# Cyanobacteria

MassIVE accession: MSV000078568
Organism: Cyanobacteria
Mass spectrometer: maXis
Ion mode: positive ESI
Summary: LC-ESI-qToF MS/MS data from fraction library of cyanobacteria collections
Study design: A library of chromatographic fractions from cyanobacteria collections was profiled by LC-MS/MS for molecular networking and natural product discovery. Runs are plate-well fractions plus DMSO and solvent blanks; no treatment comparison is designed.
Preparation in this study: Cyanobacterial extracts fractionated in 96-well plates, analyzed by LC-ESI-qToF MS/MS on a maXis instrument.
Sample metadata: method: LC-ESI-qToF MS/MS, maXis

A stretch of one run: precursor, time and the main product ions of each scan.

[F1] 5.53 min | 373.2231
m/e | RA %
----- | -----
371.209 | 100
195.100 | 65
221.112 | 64
230.120 | 64
227.097 | 63
238.858 | 63
249.163 | 63
209.113 | 62
310.066 | 62
329.192 | 62

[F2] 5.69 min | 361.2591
m/e | RA %
----- | -----
359.221 | 100
261.151 | 95
295.185 | 87
163.077 | 70
325.207 | 65
359.176 | 63
261.106 | 60
105.032 | 58
271.160 | 57
253.118 | 55

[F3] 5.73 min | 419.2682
m/e | RA %
----- | -----
417.268 | 100
339.248 | 98
233.114 | 97
261.146 | 74
259.124 | 71
107.086 | 65
241.146 | 61
319.190 | 60
131.069 | 57
213.110 | 57

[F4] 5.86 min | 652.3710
m/e | RA %
----- | -----
365.136 | 100
310.180 | 31
366.139 | 26
311.184 | 8
367.141 | 5
312.176 | 3

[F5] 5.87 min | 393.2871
m/e | RA %
----- | -----
391.245 | 100
293.170 | 19
307.150 | 13
317.207 | 12
265.184 | 12
294.179 | 11
273.154 | 9
311.175 | 9
334.213 | 8
119.065 | 8

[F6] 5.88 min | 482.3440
m/e | RA %
----- | -----
314.107 | 100
427.109 | 97
196.997 | 94
133.043 | 89
369.193 | 87
226.109 | 84
479.254 | 84
116.055 | 82
133.105 | 82
480.313 | 81

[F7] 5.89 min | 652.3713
m/e | RA %
----- | -----
365.135 | 100
310.182 | 29
366.140 | 24
367.140 | 8
311.187 | 4
243.100 | 4
357.208 | 4
252.755 | 4
145.108 | 4
180.016 | 3

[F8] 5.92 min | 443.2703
m/e | RA %
----- | -----
365.135 | 100
366.138 | 36
397.190 | 11
245.117 | 4
286.154 | 4
406.205 | 4
163.074 | 3
441.255 | 3
248.150 | 3
265.164 | 3

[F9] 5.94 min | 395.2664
m/e | RA %
----- | -----
235.128 | 100
361.236 | 64
393.259 | 52
307.155 | 38
249.142 | 35
393.222 | 25
236.131 | 23
161.064 | 22
223.140 | 21
248.065 | 21

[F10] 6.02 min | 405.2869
m/e | RA %
----- | -----
371.213 | 100
133.102 | 64
206.803 | 56
403.245 | 56
233.115 | 55
183.850 | 48
163.073 | 47
403.371 | 46
216.149 | 45
308.121 | 45

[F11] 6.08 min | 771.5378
m/e | RA %
----- | -----
412.251 | 100
769.492 | 69
427.242 | 56
128.040 | 55
212.097 | 55
399.041 | 55
419.234 | 55
331.076 | 53
769.437 | 53
427.289 | 52

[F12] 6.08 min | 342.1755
m/e | RA %
----- | -----
163.076 | 100
164.077 | 59
275.168 | 53
217.120 | 44
323.219 | 37
299.119 | 36
225.116 | 32
214.090 | 30
217.081 | 30
249.117 | 29

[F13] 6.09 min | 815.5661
m/e | RA %
----- | -----
313.178 | 100
107.060 | 60
107.091 | 55
267.948 | 53
233.011 | 50
813.510 | 50
354.111 | 49
428.290 | 49
200.115 | 48
311.161 | 47

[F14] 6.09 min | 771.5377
m/e | RA %
----- | -----
385.241 | 100
419.238 | 97
369.239 | 86
401.191 | 83
166.016 | 78
121.100 | 71
449.266 | 68
478.130 | 68
328.103 | 67
349.222 | 67

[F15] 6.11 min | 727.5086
m/e | RA %
----- | -----
365.137 | 100
385.236 | 88
386.238 | 62
161.092 | 59
255.104 | 58
342.155 | 56
388.254 | 55
185.125 | 52
229.886 | 51
564.799 | 51

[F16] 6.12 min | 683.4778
m/e | RA %
----- | -----
385.240 | 100
395.176 | 94
333.173 | 73
680.413 | 72
531.033 | 67
105.072 | 66
216.127 | 66
367.107 | 66
374.199 | 66
407.152 | 65

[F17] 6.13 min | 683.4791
m/e | RA %
----- | -----
361.225 | 100
361.255 | 66
446.759 | 63
201.128 | 61
229.114 | 60
291.192 | 57
238.145 | 56
159.075 | 54
272.167 | 54
406.249 | 54

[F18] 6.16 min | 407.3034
m/e | RA %
----- | -----
405.259 | 100
224.114 | 54
232.146 | 53
221.112 | 49
264.957 | 47
188.102 | 46
290.044 | 45
193.082 | 44
187.129 | 44
329.160 | 44

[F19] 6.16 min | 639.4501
m/e | RA %
----- | -----
359.217 | 100
333.202 | 43
361.231 | 36
385.228 | 30
362.198 | 25
431.075 | 24
335.127 | 22
199.095 | 22
216.924 | 21
303.188 | 21

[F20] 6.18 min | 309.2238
m/e | RA %
----- | -----
235.129 | 100
194.128 | 43
121.061 | 16
263.163 | 15
307.184 | 13
307.219 | 12
268.225 | 12
180.110 | 12
291.193 | 11
236.134 | 11

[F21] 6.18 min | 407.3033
m/e | RA %
----- | -----
221.111 | 100
233.112 | 86
275.041 | 59
347.228 | 44
347.154 | 41
361.231 | 39
105.066 | 37
167.101 | 36
192.089 | 36
390.225 | 36

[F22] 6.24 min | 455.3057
m/e | RA %
----- | -----
411.253 | 100
377.230 | 95
453.122 | 93
452.270 | 54
263.158 | 46
385.150 | 44
195.027 | 42
257.147 | 42
321.250 | 37
273.142 | 37

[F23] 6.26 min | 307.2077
m/e | RA %
----- | -----
266.063 | 100
221.113 | 77
235.130 | 60
247.162 | 57
305.167 | 54
146.100 | 53
255.041 | 47
273.183 | 47
153.088 | 45
269.138 | 41

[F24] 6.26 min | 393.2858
m/e | RA %
----- | -----
391.247 | 100
307.149 | 59
121.098 | 52
269.140 | 51
315.183 | 47
293.175 | 42
287.157 | 40
207.138 | 39
223.136 | 36
251.132 | 35

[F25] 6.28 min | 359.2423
m/e | RA %
----- | -----
301.143 | 100
273.102 | 54
339.194 | 48
201.091 | 41
217.050 | 39
329.243 | 38
150.074 | 37
293.146 | 35
357.207 | 35
261.154 | 34

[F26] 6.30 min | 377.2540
m/e | RA %
----- | -----
301.139 | 100
234.157 | 14
191.102 | 13
291.157 | 12
171.120 | 12
375.212 | 12
302.142 | 12
265.209 | 11
315.153 | 10
361.230 | 10

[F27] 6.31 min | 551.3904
m/e | RA %
----- | -----
465.241 | 100
357.203 | 39
127.076 | 35
363.133 | 33
156.082 | 32
363.247 | 32
157.099 | 30
261.146 | 30
466.306 | 30
195.987 | 30

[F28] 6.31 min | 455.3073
m/e | RA %
----- | -----
453.262 | 100
425.261 | 91
377.225 | 78
372.254 | 70
272.072 | 65
262.162 | 62
193.070 | 61
263.097 | 61
216.042 | 58
195.018 | 56

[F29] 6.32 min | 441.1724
m/e | RA %
----- | -----
359.219 | 100
360.222 | 23
439.143 | 21
272.151 | 7
261.150 | 6
357.169 | 6
239.111 | 5
393.191 | 5
317.139 | 5
237.161 | 4

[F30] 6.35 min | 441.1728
m/e | RA %
----- | -----
359.219 | 100
360.221 | 24
439.146 | 24
361.226 | 7
341.212 | 5
317.127 | 5
291.157 | 3
233.032 | 3
334.744 | 3
165.054 | 3
